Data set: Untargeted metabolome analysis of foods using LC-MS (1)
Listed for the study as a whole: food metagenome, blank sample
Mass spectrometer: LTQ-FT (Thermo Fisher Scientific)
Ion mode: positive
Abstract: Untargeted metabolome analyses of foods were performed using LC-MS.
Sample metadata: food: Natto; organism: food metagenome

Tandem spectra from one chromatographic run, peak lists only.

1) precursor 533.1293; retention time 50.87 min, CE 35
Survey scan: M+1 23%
515.2241:4 514.3335:2 402.3240:1 401.0843:3 313.2257:1 271.0781:100 254.1919:1

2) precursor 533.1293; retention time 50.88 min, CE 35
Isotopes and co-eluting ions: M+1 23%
517.1627:73 516.5196:21 506.2712:2 505.3282:2 499.1313:38 498.4941:3 491.2888:2 481.0637:3 476.1249:2 468.8897:4 416.7383:2 404.1368:1 403.2106:2 397.1975:5 381.1427:14 379.0765:2 370.2000:2 369.0503:2 354.8161:3 339.0153:4 315.2234:17 297.2297:5 273.0811:91 272.0902:100 271.1174:82 227.1719:2 213.1591:1 195.1822:2

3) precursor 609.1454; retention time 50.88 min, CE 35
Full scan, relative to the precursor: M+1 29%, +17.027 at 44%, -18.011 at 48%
599.6221:24 594.5647:25 591.4062:70 590.3908:100 586.1908:24 576.4504:15 565.3575:15 564.3373:34 562.2274:14 559.4357:13 558.8167:13 547.3184:21 543.8884:28 542.6659:17 509.7842:17 496.4887:17 495.2454:10 494.4035:14 493.7650:11 478.2198:25 477.3856:37 476.3656:14 443.4526:22 418.0125:10 405.1395:37 391.3500:36 364.1632:11 360.2285:12

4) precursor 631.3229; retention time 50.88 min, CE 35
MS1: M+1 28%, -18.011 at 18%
619.1877:2 614.0627:2 613.2639:20 612.3958:1 608.2492:3 601.7363:2 586.5513:3 569.6649:2 551.6101:1 516.5275:3 499.9652:9 497.4844:4 482.1207:2 480.7547:1 472.2644:3 462.4189:4 454.7526:3 427.3662:63 426.7646:13 409.3563:4 391.1848:100 376.2832:2 374.2655:17 352.2208:2 245.1170:6 241.0435:14 223.2097:6 213.0785:3

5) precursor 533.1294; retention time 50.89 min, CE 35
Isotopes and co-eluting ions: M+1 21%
525.6851:4 524.5993:2 518.8392:1 517.2427:100 516.5178:12 506.5585:3 499.6957:2 499.0905:47 491.6960:3 481.0920:7 469.0876:2 420.3320:5 403.1603:5 397.2389:6 387.2883:2 381.2860:26 363.2755:2 355.2054:2 339.1870:5 315.2561:26 313.0659:2 297.1954:7 273.1317:99 272.1065:69 271.1264:64 255.9057:1 255.1424:2 195.0846:3

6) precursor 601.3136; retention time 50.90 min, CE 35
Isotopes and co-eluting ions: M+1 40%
592.4732:1 583.3985:7 582.5217:5 580.1004:1 557.4675:1 543.6130:2 535.7272:2 526.4355:1 525.3184:1 496.2867:1 495.1685:1 488.1586:1 486.9670:1 486.2023:100 470.3246:8 468.3109:1 442.2125:2 441.2369:9 440.3057:2 372.1250:4 369.2462:2 357.3055:3 302.1844:33 300.2083:8 285.1007:16

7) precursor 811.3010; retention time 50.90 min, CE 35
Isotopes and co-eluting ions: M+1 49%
793.3100:100 792.3925:19 782.3686:15 781.2314:61 777.0414:27 772.3815:37 767.6324:20 752.5174:15 749.1757:24 746.5921:17 737.5186:39 718.4214:18 712.6019:41 697.6393:20 696.3581:15 680.8075:16 679.8439:34 672.4345:19 613.8043:25 596.8604:15 587.2698:23 567.3130:17 534.9019:15 527.7654:15 495.4849:23 431.3842:22 400.1061:16 356.3176:47

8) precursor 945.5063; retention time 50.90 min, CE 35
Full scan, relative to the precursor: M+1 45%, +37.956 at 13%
927.4587:100 926.5467:29 918.3099:16 915.8509:16 911.9782:16 900.9442:38 899.4302:16 884.7079:19 879.6287:25 878.8044:40 870.5560:18 863.4517:19 839.5367:20 830.8289:21 829.8026:34 823.0818:17 822.3947:41 816.3447:19 814.5896:30 813.4907:22 812.5219:21 795.5959:21 780.3451:17 772.4600:15 766.3388:19 699.4853:15 615.2444:27 457.3343:24

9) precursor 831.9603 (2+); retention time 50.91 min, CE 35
1436.6562:6 1418.7463:12 1417.5050:7 1319.7218:10 1318.6632:8 1192.7151:12 813.7141:8 813.0250:8 787.5429:7 766.2224:67 757.4942:7 752.1417:13 718.7383:49 717.7772:6 716.6002:10 712.3984:6 709.6888:100 700.6284:12 699.1229:8 685.3804:16 669.3590:7 666.3012:8 660.4546:11 659.8293:7 653.4410:30 651.2335:5 596.8304:6 586.2651:11

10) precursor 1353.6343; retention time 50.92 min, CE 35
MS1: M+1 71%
1326.4622:39 1323.1921:32 1240.7058:43 1239.6973:55 1236.8301:30 1231.4822:61 1221.7505:59 1187.8242:67 1178.7150:40 1088.6348:52 1019.2816:41 1002.5378:38 1001.1576:67 994.5680:40 955.1449:57 920.3854:44 909.7242:41 902.1812:31 869.2891:31 846.4775:53 807.2445:52 770.7411:38 755.5697:43 747.1621:34 735.5370:43 693.1711:100 676.5404:33 458.9033:31

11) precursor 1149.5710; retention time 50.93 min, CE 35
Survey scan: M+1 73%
1133.8824:11 1133.2103:14 1132.4935:100 1115.7627:38 1106.1957:11 1070.8738:20 1059.8536:25 1045.4978:43 1019.1934:31 1012.2593:20 994.5267:13 986.8857:11 985.6039:14 965.7230:11 952.3569:30 921.6562:17 902.0281:13 901.4095:12 899.2292:14 862.6899:22 855.6125:24 839.5293:12 835.6884:13 834.3647:11 833.4077:15 778.2231:35 750.5803:13 543.4160:14

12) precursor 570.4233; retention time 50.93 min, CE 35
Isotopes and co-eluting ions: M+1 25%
561.4936:1 552.3439:27 524.4510:3 520.1544:3 504.7175:1 455.1575:1 453.2592:2 439.2623:100 411.3137:25 410.7071:3 394.3696:3 358.3611:1 344.0723:6 340.1412:3 326.1888:37 295.3058:1 281.1346:5 245.0925:2 227.0540:12 213.1421:5 185.1486:1
